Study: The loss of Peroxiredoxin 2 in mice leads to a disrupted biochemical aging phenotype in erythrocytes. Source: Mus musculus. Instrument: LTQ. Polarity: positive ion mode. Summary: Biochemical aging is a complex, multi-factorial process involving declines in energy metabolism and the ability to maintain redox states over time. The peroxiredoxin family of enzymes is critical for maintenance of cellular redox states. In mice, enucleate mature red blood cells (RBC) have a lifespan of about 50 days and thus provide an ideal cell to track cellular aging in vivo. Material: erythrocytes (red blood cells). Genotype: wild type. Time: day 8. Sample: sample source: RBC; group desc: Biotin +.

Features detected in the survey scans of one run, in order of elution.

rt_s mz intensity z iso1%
376 787.4 1.7e4 - -
376 617.5 1.6e4 - -
376 511.1 1.5e4 - -
376 563.9 1.3e4 - -
376 914.8 1.2e4 - -
376 307.0 7.0e4 - -
376 468.1 4.7e4 - -
376 780.5 4.2e4 1 65
376 402.4 4.2e4 - -
376 100.2 3.5e4 - -
376 847.5 2.8e4 - -
376 272.1 2.5e4 - -
376 534.2 2.3e4 - -
376 819.4 2.2e4 - -
376 512.1 2.1e4 1 41
376 463.1 2.0e4 - -
376 252.1 1.7e4 - -
376 892.4 1.6e4 - -
376 517.4 1.4e4 - -
376 348.0 1.0e4 - -
376 804.6 5.3e4 - -
376 850.4 4.5e4 - -
376 586.1 3.4e4 - -
376 865.1 3.3e4 - -
376 285.0 2.5e4 - -
376 871.5 2.3e4 - -
376 919.5 1.6e4 - -
376 406.4 1.5e4 - -
376 343.2 1.2e4 - -
376 444.7 1.2e4 - -
376 790.4 1.1e4 - -
377 295.1 4.2e4 - -
377 519.5 3.5e4 - -
377 287.0 3.1e4 - -
377 240.1 2.6e4 - -
377 288.1 2.5e4 - -
377 314.9 1.5e4 - -
377 481.4 1.5e4 - -
377 719.4 1.5e4 - -
377 404.3 1.4e4 - -
377 357.3 1.3e4 - -
377 508.5 1.3e4 - -
377 465.3 1.1e4 - -
377 646.2 9.9e3 - -
377 412.8 4.7e4 - -
377 318.9 3.2e4 - -
377 294.0 3.1e4 - -
377 320.8 2.9e4 - -
377 405.5 2.8e4 - -
377 524.3 2.8e4 - -
377 289.1 2.0e4 - -
377 536.1 1.8e4 - -
377 494.3 1.8e4 - -
377 559.2 1.5e4 - -
377 637.5 1.4e4 - -
377 496.7 1.3e4 - -
377 466.1 1.1e4 - -
377 379.2 1.1e4 - -
378 278.2 5.0e4 - -
378 328.6 4.4e4 - -
378 408.4 3.5e4 - -
378 407.3 3.2e4 - -
378 296.0 3.2e4 - -
378 332.7 3.0e4 - -
378 818.3 1.2e4 - -
378 371.0 1.2e4 - -
378 607.9 1.1e4 - -
378 409.4 6.3e4 - -
378 325.3 3.8e4 - -
378 318.0 3.0e4 - -
378 200.0 8.2e4 - -
378 311.2 2.8e4 - -
378 416.4 1.4e4 - -
378 546.2 1.4e4 1 28
379 203.0 7.6e4 - -
379 114.2 5.7e4 - -
379 336.2 3.4e4 - -
379 260.1 2.5e4 - -
379 327.0 1.6e4 - -
379 482.2 1.4e4 - -
379 234.1 7.5e4 - -
379 229.1 6.8e4 - -
379 192.0 3.6e4 - -
379 247.1 3.3e4 - -
379 231.0 3.0e4 - -
379 319.7 2.8e4 - -
379 228.1 2.7e4 - -
379 214.1 2.7e4 - -
379 230.1 2.6e4 - -
379 215.1 2.5e4 - -
379 190.1 2.4e4 - -
379 271.1 2.4e4 - -
379 244.1 2.3e4 - -
379 274.1 2.0e4 - -
379 276.0 1.4e4 - -
379 342.3 1.0e4 - -
380 171.2 6.3e4 - -
380 245.2 3.9e4 - -
380 233.0 2.8e4 - -
380 262.0 2.2e4 - -
380 140.2 1.7e4 - -
380 277.0 1.6e4 - -
380 363.0 1.5e4 - -
380 810.8 1.4e4 - -
380 416.2 1.2e4 - -
380 202.0 7.9e4 - -
380 410.4 6.8e4 - -
380 323.2 3.1e4 - -
380 220.0 2.9e4 - -
380 310.3 2.3e4 - -
380 340.2 1.9e4 - -
380 322.0 1.7e4 - -
380 347.0 1.1e4 - -
380 184.1 7.1e4 - -
380 207.1 3.5e4 - -
380 309.8 2.1e4 - -
381 170.1 4.6e4 - -
381 158.2 2.4e4 - -
381 243.1 2.0e4 - -
381 317.8 2.0e4 - -
381 357.0 1.2e4 - -
382 804.8 2.9e4 - -
382 237.2 2.6e4 - -
382 363.8 1.9e4 - -
382 468.9 1.8e4 - -
382 188.0 3.7e4 - -
382 385.4 2.8e4 - -
382 413.0 1.7e4 - -
382 375.4 1.4e4 1 41
382 353.0 1.4e4 - -
382 386.3 1.2e4 - -
383 136.1 5.9e4 - -
383 309.0 3.6e4 - -
383 298.0 3.4e4 - -
383 145.1 3.2e4 - -
383 254.1 2.2e4 - -
383 216.1 2.7e4 - -
383 313.0 2.5e4 - -
383 134.2 2.4e4 - -
383 282.1 1.5e4 - -
383 333.1 1.0e4 - -
384 144.2 1.7e4 - -
384 377.6 1.7e4 - -
384 150.1 7.7e4 - -
384 286.0 2.4e4 - -
384 387.6 1.2e4 - -
384 405.9 1.1e4 - -
384 147.1 5.7e4 - -
384 193.2 4.3e4 - -
384 162.1 3.2e4 - -
384 369.3 2.7e4 - -
384 258.0 2.0e4 - -
384 316.0 1.7e4 - -
385 210.9 4.7e4 - -
385 526.2 3.2e4 - -
385 257.1 3.0e4 - -
385 225.0 2.3e4 - -
385 329.0 2.2e4 - -
385 440.1 1.6e4 - -
385 322.4 1.4e4 - -
385 259.8 5.3e4 1 27
385 305.2 1.0e4 - -
386 256.0 1.8e4 - -
386 338.9 1.3e4 - -
386 353.4 1.1e4 - -
386 123.1 4.0e4 - -
386 370.3 1.4e4 - -
386 328.5 1.2e4 - -
386 375.4 1.2e4 1 40
386 315.0 1.2e4 - -
387 248.0 1.8e4 - -
387 293.0 1.1e4 - -
387 405.2 1.0e4 - -
387 804.9 2.8e4 - -
388 312.2 1.4e4 - -
388 806.7 1.7e4 - -
388 803.9 1.3e4 - -
389 142.2 1.5e4 - -
389 122.2 1.3e4 - -
389 259.1 1.3e4 - -
389 482.8 1.7e4 1 34
390 540.2 1.2e4 - -
391 315.2 1.0e4 - -
391 411.5 4.4e4 - -
391 804.6 1.3e4 - -
391 363.7 1.1e4 - -
392 131.1 5.0e4 - -
392 115.2 4.2e4 - -
392 116.2 3.3e4 - -
392 132.1 3.0e4 - -
392 113.2 2.7e4 - -
392 146.1 2.4e4 - -
392 118.2 2.0e4 - -
392 278.1 1.6e4 - -
393 410.9 2.5e4 - -
394 410.3 2.1e4 - -
394 412.5 1.1e4 - -
395 126.2 1.6e4 - -
398 278.4 1.5e4 - -
399 804.6 1.1e4 - -
